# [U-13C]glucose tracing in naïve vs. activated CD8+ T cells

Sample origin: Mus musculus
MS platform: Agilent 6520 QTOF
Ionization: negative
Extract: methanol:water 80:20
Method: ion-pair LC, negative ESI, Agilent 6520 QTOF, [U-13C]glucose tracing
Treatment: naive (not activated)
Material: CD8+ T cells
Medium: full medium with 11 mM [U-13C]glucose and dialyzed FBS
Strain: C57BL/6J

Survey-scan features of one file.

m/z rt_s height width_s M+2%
389.008 4 1.2e3 19 -
301.003 5 1.1e3 2 -
423.015 5 1.1e3 3 -
305.014 6 1.4e3 3 -
321.005 6 1.1e3 2 -
339.012 6 1.1e3 3 -
341.008 6 1.6e3 4 -
180.989 6 1.4e3 3 -
337.011 6 1.2e3 3 -
359.008 6 1.2e3 2 -
317.006 7 1.2e3 2 -
419.020 7 1.1e3 3 -
305.011 7 1.1e3 3 -
339.007 7 1.4e3 3 -
307.007 8 1.3e3 2 -
345.006 8 1.1e3 2 -
187.044 8 1.1e3 2 -
228.997 8 1.1e3 2 -
264.997 8 1.5e3 2 -
162.991 8 1.2e3 5 -
294.998 8 1.2e3 5 -
407.009 8 1.1e3 4 -
317.006 9 1.2e3 4 -
265.001 9 1.2e3 1 -
393.004 9 1.1e3 2 -
487.021 10 1.2e3 13 -
413.011 10 1.1e3 8 -
275.000 10 1.2e3 5 -
218.996 10 1.1e3 2 -
325.190 10 1.2e3 2 -
231.000 10 1.1e3 8 -
451.015 10 1.2e3 4 -
301.005 11 1.3e3 4 -
391.010 11 1.2e3 3 -
291.006 11 1.9e3 4 -
469.020 11 1.1e3 19 -
379.003 11 1.4e3 3 -
323.008 12 1.7e3 4 -
355.014 12 1.6e3 8 -
343.010 12 1.3e3 2 -
319.009 12 1.2e3 2 -
305.012 12 1.2e3 3 -
419.015 12 1.1e3 5 -
309.002 12 1.7e3 8 -
180.988 12 1.4e3 6 -
337.013 12 1.1e3 3 -
367.009 12 1.1e3 18 -
162.995 12 1.1e3 3 -
323.011 13 1.6e3 7 -
435.013 13 1.2e3 8 -
325.006 13 1.2e3 2 -
395.006 13 1.2e3 10 -
457.015 13 1.1e3 7 -
417.018 13 1.1e3 6 -
289.008 13 1.1e3 8 -
319.002 14 1.3e3 2 -
162.991 14 1.1e3 7 -
247.000 14 1.4e3 2 -
433.016 14 1.1e3 7 -
301.010 14 1.2e3 2 -
407.012 14 1.1e3 8 -
287.008 14 1.1e3 3 -
377.005 14 1.1e3 4 -
294.999 14 1.2e3 2 -
391.007 15 1.4e3 5 -
381.006 15 1.2e3 16 -
379.008 15 1.1e3 2 -
489.021 15 1.1e3 6 -
305.009 15 1.1e3 5 -
439.016 15 1.1e3 12 -
455.009 15 1.2e3 4 -
449.014 16 1.2e3 12 -
357.010 16 1.4e3 2 -
303.006 16 1.1e3 4 -
327.005 17 1.1e3 2 -
276.999 18 1.7e3 16 -
269.000 18 1.4e3 5 -
401.013 18 1.2e3 18 -
247.000 18 1.1e3 4 -
301.005 18 1.3e3 4 -
387.013 18 1.2e3 7 -
247.003 18 1.1e3 3 -
187.047 18 1.6e3 12 -
351.006 18 1.3e3 7 -
309.004 18 1.8e3 32 -
323.008 18 1.7e3 1 -
325.004 18 1.4e3 10 -
359.002 18 1.4e3 5 -
241.008 18 1.8e3 14 -
180.988 18 1.4e3 2 -
230.997 18 1.2e3 3 -
225.003 18 1.1e3 4 -
259.004 19 2.1e3 13 -
191.008 19 1.1e3 3 -
287.003 19 1.1e3 4 -
317.011 19 1.2e3 3 -
273.014 19 1.2e3 14 -
453.017 19 1.1e3 30 -
333.010 19 1.1e3 6 -
395.010 19 1.1e3 5 -
